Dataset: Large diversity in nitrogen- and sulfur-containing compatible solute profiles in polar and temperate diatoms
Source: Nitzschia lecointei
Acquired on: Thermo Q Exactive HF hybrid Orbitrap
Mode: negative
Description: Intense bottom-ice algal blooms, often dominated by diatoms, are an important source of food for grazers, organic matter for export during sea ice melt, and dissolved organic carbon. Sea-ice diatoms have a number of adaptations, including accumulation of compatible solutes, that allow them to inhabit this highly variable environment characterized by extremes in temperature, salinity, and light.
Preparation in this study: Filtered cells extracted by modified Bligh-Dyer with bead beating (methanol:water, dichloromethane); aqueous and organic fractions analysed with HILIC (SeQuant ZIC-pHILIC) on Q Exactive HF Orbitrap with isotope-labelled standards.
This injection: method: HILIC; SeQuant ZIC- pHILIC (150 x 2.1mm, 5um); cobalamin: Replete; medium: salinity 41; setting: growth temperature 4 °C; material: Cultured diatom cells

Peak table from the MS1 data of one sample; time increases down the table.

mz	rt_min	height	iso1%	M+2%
216.089	15.37	1.4e5	-	-
114.055	15.39	1.3e5	-	-
96.969	15.39	1.2e5	-	-
127.050	15.39	1.2e5	-	-
60.979	15.40	2.6e5	-	-
117.928	15.40	1.6e5	-	-
89.013	15.40	1.4e5	-	-
190.975	15.40	1.3e5	-	-
84.008	15.40	1.2e5	-	-
61.007	15.44	2.2e5	-	-
88.003	15.44	1.2e5	-	-
214.081	15.45	2.4e5	-	-
72.008	15.45	1.3e5	-	-
82.029	15.47	4.3e5	-	-
61.027	15.48	2.6e5	-	-
100.039	15.48	1.4e5	-	-
121.028	15.50	4.4e5	-	-
60.869	15.58	5.8e5	-	-
133.984	15.58	1.3e5	-	-
117.019	15.59	1.5e5	-	-
112.039	15.59	8.2e4	-	-
159.067	15.62	4.8e5	-	-
61.027	15.62	3.4e5	-	-
138.066	15.62	2.9e5	-	-
172.062	15.62	2.2e5	-	-
119.024	15.62	1.9e5	-	-
173.083	15.62	1.7e5	-	-
96.056	15.62	1.4e5	-	-
183.067	15.62	1.2e5	-	-
216.089	15.62	1.0e5	-	-
61.009	15.64	1.8e5	-	-
85.028	15.64	9.5e4	-	-
146.072	15.65	2.1e5	-	-
206.952	15.67	8.0e4	-	-
184.062	15.68	1.3e5	-	-
143.107	15.70	1.4e5	-	-
114.055	15.70	1.1e5	-	-
131.035	15.72	5.4e5	-	-
60.947	15.72	4.0e5	-	-
116.024	15.72	2.2e5	-	-
